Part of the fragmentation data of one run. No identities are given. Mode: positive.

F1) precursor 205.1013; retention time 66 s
(91.056 | 64) | (115.057 | 431) | (116.061 | 63) | (117.061 | 313) | (118.068 | 999)
(119.070 | 54) | (130.066 | 291) | (132.083 | 303) | (142.068 | 338) | (143.074 | 618)
(144.082 | 408) | (145.085 | 52) | (146.062 | 643) | (159.092 | 77) | (170.063 | 157)
(188.071 | 134)

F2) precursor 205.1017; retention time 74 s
(91.054 | 49) | (115.057 | 535) | (116.057 | 103) | (117.061 | 275) | (118.068 | 999)
(119.071 | 151) | (130.066 | 198) | (132.084 | 187) | (140.052 | 59) | (142.068 | 401)
(143.075 | 797) | (144.083 | 349) | (145.086 | 61) | (146.063 | 528) | (159.097 | 122)
(170.061 | 194) | (188.075 | 72)

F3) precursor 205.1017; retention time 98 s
(91.055 | 119) | (103.056 | 22) | (115.057 | 493) | (116.059 | 61) | (117.061 | 258)
(118.068 | 999) | (119.070 | 130) | (128.055 | 22) | (130.067 | 227) | (131.073 | 36)
(132.081 | 265) | (133.085 | 21) | (140.053 | 20) | (142.068 | 305) | (143.075 | 647)
(144.082 | 404) | (145.087 | 43) | (146.062 | 619) | (147.067 | 62) | (155.063 | 49)
(158.085 | 22) | (159.095 | 98) | (170.063 | 183) | (188.074 | 64)

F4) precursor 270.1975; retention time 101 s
(98.062 | 87) | (138.128 | 72) | (166.122 | 104) | (183.152 | 433) | (184.153 | 102)
(211.146 | 999) | (212.149 | 115) | (253.170 | 47)

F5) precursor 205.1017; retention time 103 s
(91.055 | 96) | (103.056 | 32) | (115.057 | 475) | (116.061 | 94) | (117.062 | 332)
(118.068 | 999) | (119.070 | 116) | (127.056 | 28) | (130.067 | 283) | (131.072 | 41)
(132.083 | 291) | (133.085 | 24) | (140.052 | 31) | (141.057 | 24) | (142.068 | 289)
(143.075 | 645) | (144.082 | 357) | (145.084 | 43) | (146.063 | 488) | (147.067 | 48)
(155.063 | 53) | (158.087 | 23) | (159.094 | 130) | (160.084 | 46) | (170.062 | 178)
(171.066 | 27) | (188.073 | 75)

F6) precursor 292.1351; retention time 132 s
(91.054 | 65) | (118.067 | 174) | (130.067 | 106) | (132.085 | 91) | (136.078 | 111)
(142.066 | 84) | (144.084 | 128) | (145.087 | 45) | (146.063 | 689) | (147.064 | 63)
(158.081 | 41) | (159.093 | 138) | (170.066 | 81) | (188.074 | 999) | (189.075 | 131)

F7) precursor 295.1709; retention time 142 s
(91.055 | 242) | (107.050 | 61) | (117.061 | 21) | (118.067 | 75) | (119.052 | 397)
(120.061 | 49) | (136.078 | 999) | (137.081 | 107)

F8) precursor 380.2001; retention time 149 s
(112.090 | 74) | (127.090 | 48) | (130.053 | 166) | (147.081 | 47) | (155.084 | 27)
(183.128 | 124) | (185.096 | 45) | (195.080 | 49) | (200.154 | 128) | (211.143 | 38)
(212.106 | 45) | (213.090 | 142) | (214.102 | 35) | (227.118 | 136) | (255.114 | 192)
(256.117 | 37) | (272.139 | 999) | (273.143 | 143) | (274.144 | 40) | (315.181 | 414)
(316.181 | 121) | (358.157 | 30) | (375.182 | 371) | (376.184 | 65) | (377.177 | 28)

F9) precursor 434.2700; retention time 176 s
(110.074 | 127) | (112.089 | 71) | (120.084 | 190) | (129.106 | 321) | (130.052 | 180)
(141.102 | 154) | (147.080 | 385) | (176.118 | 67) | (181.132 | 87) | (197.137 | 64)
(198.126 | 95) | (202.112 | 67) | (211.145 | 116) | (216.135 | 348) | (217.136 | 361)
(226.122 | 111) | (227.107 | 126) | (238.159 | 71) | (244.132 | 999) | (245.133 | 214)
(247.112 | 91) | (253.160 | 89) | (254.156 | 128) | (256.167 | 251) | (263.142 | 219)
(270.185 | 99) | (297.195 | 232) | (313.191 | 90) | (315.203 | 250) | (325.226 | 70)
(341.254 | 80) | (353.221 | 136) | (369.250 | 185) | (412.258 | 84) | (424.283 | 67)
(428.287 | 101)

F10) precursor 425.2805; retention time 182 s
(98.062 | 29) | (116.072 | 190) | (126.059 | 47) | (169.136 | 551) | (170.139 | 70)
(183.152 | 595) | (184.153 | 67) | (197.131 | 550) | (198.132 | 48) | (211.148 | 999)
(212.148 | 157) | (215.141 | 164) | (216.139 | 27) | (282.218 | 22) | (310.215 | 98)
(311.216 | 31) | (312.192 | 101)

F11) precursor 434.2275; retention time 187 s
(110.073 | 999) | (120.083 | 264) | (129.105 | 638) | (141.102 | 92) | (166.065 | 177)
(176.121 | 247) | (181.064 | 113) | (188.074 | 87) | (202.111 | 161) | (207.150 | 180)
(209.088 | 106) | (217.135 | 160) | (221.141 | 117) | (223.157 | 209) | (224.178 | 172)
(226.120 | 350) | (227.073 | 102) | (229.149 | 83) | (233.143 | 138) | (234.129 | 248)
(235.125 | 321) | (244.131 | 211) | (245.127 | 88) | (251.152 | 313) | (252.158 | 107)
(263.141 | 919) | (264.144 | 140) | (289.162 | 198) | (302.157 | 284) | (337.157 | 216)
(351.249 | 123) | (355.163 | 248) | (364.178 | 113) | (379.244 | 104) | (382.192 | 168)
(422.233 | 81)

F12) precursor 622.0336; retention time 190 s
(125.995 | 9) | (127.090 | 10) | (155.086 | 10) | (171.081 | 15) | (183.151 | 10)
(189.092 | 11) | (197.130 | 13) | (226.125 | 19) | (244.132 | 17) | (245.945 | 8)
(267.945 | 9) | (268.138 | 8) | (269.941 | 17) | (289.948 | 15) | (290.934 | 12)
(291.939 | 8) | (309.953 | 9) | (311.950 | 10) | (329.962 | 13) | (331.955 | 19)
(333.952 | 9) | (351.959 | 19) | (352.947 | 13) | (373.973 | 10) | (393.972 | 32)
(413.980 | 25) | (415.971 | 27) | (455.989 | 39) | (457.980 | 9) | (475.993 | 38)
(477.988 | 68) | (478.987 | 13) | (540.005 | 145) | (541.005 | 19) | (558.019 | 39)
(622.031 | 999)

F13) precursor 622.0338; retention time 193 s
(169.132 | 15) | (171.083 | 11) | (183.151 | 24) | (197.130 | 25) | (211.149 | 15)
(226.125 | 21) | (229.150 | 16) | (244.131 | 14) | (245.943 | 10) | (263.144 | 11)
(269.941 | 11) | (280.169 | 23) | (287.950 | 22) | (289.943 | 14) | (290.931 | 15)
(291.945 | 9) | (311.950 | 10) | (326.209 | 36) | (329.958 | 16) | (331.955 | 21)
(333.956 | 12) | (351.961 | 20) | (352.944 | 12) | (373.967 | 10) | (379.239 | 14)
(393.970 | 41) | (395.966 | 9) | (413.979 | 32) | (415.975 | 27) | (455.989 | 47)
(475.995 | 30) | (477.987 | 68) | (540.005 | 146) | (541.008 | 17) | (558.015 | 32)
(622.030 | 999)

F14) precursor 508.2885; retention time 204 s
(119.051 | 74) | (120.082 | 128) | (127.087 | 58) | (129.103 | 55) | (136.079 | 339)
(137.080 | 68) | (147.114 | 81) | (155.084 | 331) | (156.086 | 42) | (171.080 | 43)
(183.152 | 227) | (211.145 | 78) | (217.137 | 318) | (218.137 | 44) | (226.155 | 87)
(229.158 | 999) | (230.161 | 157) | (233.132 | 179) | (240.171 | 93) | (244.167 | 469)
(245.137 | 96) | (249.161 | 77) | (250.163 | 54) | (252.139 | 171) | (253.137 | 62)
(261.127 | 124) | (268.162 | 38) | (302.165 | 75) | (304.696 | 49) | (305.197 | 39)
(337.226 | 433) | (338.229 | 108) | (365.217 | 278) | (366.222 | 43) | (399.207 | 54)
(484.294 | 57)

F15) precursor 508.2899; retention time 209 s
(120.083 | 192) | (127.089 | 77) | (129.103 | 109) | (130.091 | 67) | (136.078 | 438)
(137.080 | 69) | (147.116 | 109) | (155.084 | 649) | (183.152 | 320) | (211.145 | 54)
(217.137 | 674) | (218.140 | 130) | (226.156 | 145) | (227.147 | 52) | (229.153 | 48)
(233.131 | 308) | (240.173 | 214) | (244.168 | 999) | (245.140 | 158) | (252.138 | 383)
(253.140 | 60) | (261.127 | 205) | (262.133 | 52) | (268.173 | 49) | (269.167 | 57)
(302.161 | 74) | (304.694 | 132) | (305.198 | 57) | (337.226 | 977) | (338.231 | 184)
(365.220 | 530) | (366.222 | 130) | (399.204 | 87) | (434.278 | 48) | (454.300 | 60)
(484.290 | 128)

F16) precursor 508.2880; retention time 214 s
(119.051 | 56) | (120.083 | 193) | (127.090 | 118) | (136.078 | 476) | (137.078 | 78)
(147.116 | 123) | (155.084 | 486) | (183.151 | 340) | (184.157 | 72) | (211.145 | 80)
(217.136 | 783) | (218.142 | 137) | (226.154 | 161) | (229.156 | 69) | (233.131 | 421)
(234.136 | 93) | (240.172 | 238) | (244.167 | 939) | (245.141 | 201) | (252.137 | 394)
(253.140 | 53) | (261.125 | 189) | (268.168 | 97) | (301.188 | 75) | (302.159 | 61)
(304.691 | 139) | (337.224 | 999) | (338.228 | 188) | (342.196 | 53) | (365.220 | 643)
(366.227 | 143) | (399.207 | 68) | (408.191 | 66) | (454.301 | 54) | (484.291 | 112)
(485.287 | 74)

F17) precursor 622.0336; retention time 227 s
(120.083 | 16) | (125.993 | 15) | (189.088 | 19) | (229.153 | 8) | (233.167 | 26)
(252.132 | 10) | (261.163 | 22) | (263.146 | 10) | (267.946 | 9) | (269.942 | 10)
(274.935 | 10) | (287.953 | 12) | (289.949 | 19) | (290.929 | 12) | (291.943 | 10)
(318.185 | 39) | (319.186 | 12) | (329.962 | 11) | (331.956 | 23) | (333.950 | 8)
(349.964 | 10) | (351.960 | 22) | (353.963 | 8) | (373.968 | 14) | (393.970 | 47)
(413.984 | 20) | (415.973 | 21) | (455.989 | 23) | (475.994 | 46) | (477.988 | 56)
(478.991 | 11) | (540.004 | 164) | (541.009 | 16) | (542.008 | 9) | (558.019 | 47)
(622.030 | 999)

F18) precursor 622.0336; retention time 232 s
(120.084 | 27) | (125.994 | 10) | (171.083 | 9) | (183.147 | 14) | (189.091 | 31)
(233.167 | 37) | (245.940 | 11) | (247.937 | 12) | (261.161 | 35) | (267.941 | 10)
(269.942 | 14) | (274.937 | 10) | (289.948 | 21) | (290.932 | 13) | (311.953 | 13)
(318.181 | 46) | (319.188 | 10) | (329.969 | 13) | (331.953 | 26) | (349.964 | 10)
(351.967 | 15) | (353.959 | 10) | (373.966 | 12) | (391.982 | 10) | (393.974 | 39)
(403.269 | 12) | (413.980 | 25) | (415.974 | 22) | (455.990 | 28) | (457.979 | 9)
(475.991 | 51) | (477.988 | 76) | (540.005 | 155) | (541.012 | 19) | (558.014 | 63)
(622.031 | 999)

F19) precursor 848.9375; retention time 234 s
(147.081 | 34) | (195.116 | 31) | (244.133 | 349) | (245.132 | 67) | (263.142 | 66)
(264.149 | 36) | (296.164 | 54) | (298.183 | 40) | (341.183 | 999) | (342.186 | 135)
(346.152 | 39) | (360.196 | 124) | (363.182 | 49) | (434.199 | 40) | (474.208 | 136)
(475.220 | 45) | (530.782 | 51) | (531.288 | 52) | (656.348 | 34) | (684.348 | 126)
(685.354 | 54)

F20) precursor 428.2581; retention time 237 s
(169.135 | 245) | (170.142 | 47) | (171.117 | 202) | (181.102 | 73) | (184.135 | 42)
(197.131 | 422) | (198.134 | 67) | (199.111 | 473) | (200.117 | 66) | (202.109 | 91)
(234.161 | 49) | (236.140 | 69) | (245.148 | 48) | (263.141 | 410) | (264.143 | 62)
(268.205 | 41) | (279.174 | 71) | (280.170 | 140) | (281.171 | 39) | (284.687 | 71)
(285.189 | 53) | (296.198 | 405) | (297.202 | 68) | (298.178 | 999) | (299.182 | 155)
(300.187 | 59) | (353.225 | 40) | (360.191 | 57) | (367.260 | 37) | (369.250 | 187)
(370.251 | 56) | (379.233 | 107) | (393.256 | 41) | (395.258 | 88) | (397.244 | 488)
(398.249 | 131)

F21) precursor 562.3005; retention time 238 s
(120.082 | 304) | (129.105 | 119) | (166.087 | 84) | (169.136 | 93) | (181.102 | 142)
(197.129 | 68) | (209.093 | 99) | (211.140 | 44) | (217.135 | 177) | (226.157 | 374)
(233.129 | 44) | (244.134 | 52) | (245.133 | 103) | (247.147 | 54) | (261.126 | 80)
(263.141 | 999) | (264.144 | 199) | (274.154 | 46) | (279.181 | 68) | (292.170 | 52)
(303.177 | 46) | (317.176 | 58) | (326.174 | 178) | (342.186 | 41) | (355.214 | 64)
(360.188 | 75) | (361.222 | 51) | (371.210 | 43) | (373.223 | 183) | (374.218 | 67)
(389.220 | 128) | (390.218 | 56) | (508.289 | 61) | (518.269 | 55) | (536.287 | 203)
(537.288 | 71)

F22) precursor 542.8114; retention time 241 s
(115.090 | 59) | (119.085 | 55) | (120.083 | 58) | (129.105 | 74) | (136.077 | 43)
(169.135 | 180) | (181.105 | 41) | (195.110 | 65) | (197.132 | 269) | (199.114 | 46)
(202.125 | 41) | (213.098 | 88) | (217.134 | 121) | (226.156 | 112) | (230.120 | 137)
(231.108 | 88) | (240.139 | 46) | (245.128 | 65) | (254.148 | 64) | (263.142 | 999)
(264.144 | 230) | (265.146 | 48) | (266.118 | 75) | (296.197 | 254) | (298.175 | 164)
(311.162 | 45) | (313.160 | 55) | (326.177 | 62) | (331.162 | 87) | (341.185 | 62)
(360.193 | 361) | (361.199 | 142) | (379.236 | 49) | (397.240 | 84) | (405.183 | 71)
(409.235 | 58)

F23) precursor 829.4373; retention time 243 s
(115.088 | 50) | (120.084 | 27) | (147.078 | 26) | (181.101 | 42) | (198.127 | 39)
(209.095 | 85) | (226.122 | 223) | (227.117 | 29) | (244.133 | 381) | (245.133 | 57)
(278.154 | 36) | (296.165 | 51) | (306.147 | 28) | (323.175 | 95) | (324.166 | 28)
(341.184 | 999) | (342.187 | 184) | (343.186 | 24) | (367.235 | 34) | (377.219 | 40)
(395.229 | 85) | (406.208 | 71) | (408.257 | 42) | (434.204 | 212) | (435.206 | 48)
(436.252 | 54) | (488.250 | 30) | (526.267 | 104) | (527.269 | 31) | (531.255 | 52)
(532.258 | 26) | (616.343 | 37) | (644.339 | 33) | (645.342 | 64) | (673.336 | 110)
(674.339 | 37)

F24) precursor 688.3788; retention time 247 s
(116.072 | 205) | (127.090 | 83) | (155.085 | 166) | (169.136 | 937) | (170.139 | 88)
(197.131 | 389) | (217.136 | 60) | (227.103 | 50) | (241.085 | 160) | (245.128 | 144)
(254.152 | 92) | (255.101 | 66) | (263.138 | 121) | (292.134 | 60) | (302.158 | 72)
(310.146 | 92) | (310.211 | 111) | (336.204 | 72) | (338.136 | 999) | (339.140 | 150)
(339.244 | 50) | (360.186 | 49) | (367.232 | 94) | (385.226 | 95) | (391.194 | 50)
(393.229 | 82) | (409.209 | 677) | (410.226 | 125) | (413.232 | 52) | (437.203 | 670)
(438.208 | 141) | (467.266 | 64) | (550.288 | 63) | (568.332 | 59) | (573.314 | 143)
(574.318 | 54)

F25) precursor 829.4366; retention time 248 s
(115.089 | 47) | (120.082 | 30) | (147.081 | 40) | (181.101 | 54) | (183.153 | 35)
(195.115 | 33) | (198.127 | 46) | (209.094 | 104) | (217.135 | 28) | (226.122 | 224)
(227.118 | 27) | (244.133 | 406) | (245.133 | 73) | (263.141 | 60) | (296.164 | 61)
(306.147 | 33) | (323.175 | 100) | (341.184 | 999) | (342.186 | 187) | (351.202 | 27)
(367.238 | 35) | (377.218 | 29) | (395.229 | 90) | (406.210 | 66) | (408.255 | 27)
(434.204 | 214) | (435.206 | 51) | (436.252 | 59) | (488.250 | 35) | (526.271 | 105)
(527.271 | 34) | (531.256 | 62) | (532.258 | 28) | (645.344 | 58) | (673.337 | 95)
(674.341 | 40)

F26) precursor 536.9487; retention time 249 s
(115.092 | 66) | (120.082 | 212) | (129.104 | 390) | (136.078 | 158) | (166.086 | 57)
(169.136 | 206) | (181.109 | 102) | (195.112 | 68) | (197.132 | 160) | (209.100 | 83)
(213.128 | 59) | (215.123 | 74) | (217.136 | 361) | (226.157 | 441) | (231.150 | 73)
(240.137 | 211) | (241.130 | 50) | (245.130 | 211) | (246.132 | 57) | (254.153 | 76)
(258.146 | 91) | (261.117 | 81) | (263.141 | 999) | (264.151 | 131) | (313.193 | 61)
(326.173 | 201) | (342.189 | 57) | (355.196 | 66) | (361.216 | 81) | (371.190 | 128)
(372.177 | 76) | (373.217 | 59) | (376.174 | 96) | (389.196 | 157) | (486.243 | 63)
(502.261 | 65)

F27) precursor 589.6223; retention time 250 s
(120.083 | 213) | (129.106 | 63) | (136.078 | 45) | (169.135 | 49) | (183.151 | 360)
(184.153 | 45) | (197.129 | 57) | (199.183 | 54) | (209.099 | 41) | (211.147 | 588)
(212.152 | 57) | (217.137 | 528) | (218.140 | 93) | (226.158 | 99) | (227.178 | 54)
(231.174 | 243) | (245.131 | 999) | (246.134 | 150) | (263.141 | 466) | (264.147 | 91)
(313.189 | 47) | (324.230 | 227) | (326.174 | 60) | (340.199 | 51) | (358.215 | 332)
(359.218 | 110) | (360.200 | 49) | (389.187 | 60) | (441.305 | 132) | (443.302 | 95)
(471.301 | 89)

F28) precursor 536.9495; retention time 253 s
(120.083 | 169) | (129.105 | 363) | (136.077 | 168) | (166.091 | 66) | (169.135 | 197)
(170.138 | 61) | (195.113 | 106) | (197.131 | 145) | (209.096 | 55) | (213.126 | 62)
(215.125 | 85) | (217.134 | 368) | (226.157 | 433) | (227.157 | 56) | (233.118 | 59)
(240.137 | 231) | (241.124 | 100) | (245.130 | 310) | (254.155 | 77) | (258.145 | 143)
(261.120 | 106) | (263.141 | 999) | (264.147 | 227) | (274.160 | 73) | (309.192 | 81)
(326.173 | 160) | (337.184 | 61) | (355.196 | 101) | (361.213 | 65) | (371.186 | 114)
(372.171 | 60) | (376.175 | 152) | (389.203 | 179) | (486.241 | 60) | (489.234 | 60)
(502.266 | 71)

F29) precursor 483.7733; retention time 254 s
(120.082 | 64) | (140.072 | 137) | (166.088 | 42) | (167.089 | 39) | (169.136 | 666)
(170.139 | 69) | (184.141 | 77) | (185.095 | 65) | (195.108 | 65) | (197.131 | 779)
(198.134 | 115) | (199.147 | 51) | (263.141 | 999) | (264.143 | 178) | (266.115 | 83)
(268.206 | 69) | (282.149 | 40) | (292.131 | 191) | (294.181 | 122) | (296.199 | 823)
(297.205 | 157) | (310.142 | 261) | (311.148 | 55) | (360.192 | 411) | (361.197 | 75)
(365.254 | 56) | (367.271 | 113) | (381.216 | 224) | (382.218 | 59) | (393.252 | 189)
(394.251 | 51) | (395.264 | 362) | (396.263 | 96) | (409.209 | 257) | (410.209 | 63)
(480.283 | 49)

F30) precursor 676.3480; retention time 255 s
(104.057 | 34) | (120.084 | 77) | (129.103 | 60) | (166.090 | 50) | (169.136 | 100)
(181.099 | 84) | (197.130 | 79) | (199.115 | 33) | (201.112 | 38) | (209.096 | 63)
(217.133 | 141) | (226.157 | 338) | (229.107 | 80) | (233.132 | 37) | (245.129 | 102)
(263.141 | 999) | (264.143 | 148) | (298.179 | 54) | (320.162 | 37) | (326.173 | 136)
(328.168 | 44) | (330.177 | 36) | (358.154 | 36) | (360.187 | 64) | (361.217 | 33)
(371.209 | 43) | (373.220 | 36) | (374.170 | 32) | (376.174 | 131) | (377.178 | 41)
(389.216 | 88) | (390.222 | 44) | (417.217 | 47) | (489.234 | 58) | (536.287 | 49)
(601.318 | 33)

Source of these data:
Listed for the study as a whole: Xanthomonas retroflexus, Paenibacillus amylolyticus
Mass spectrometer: microTOF LC
Time: 24 h
Medium: 50% tryptic soy agar
Extract: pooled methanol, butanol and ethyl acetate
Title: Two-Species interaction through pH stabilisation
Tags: Metabolomics, Bacteria
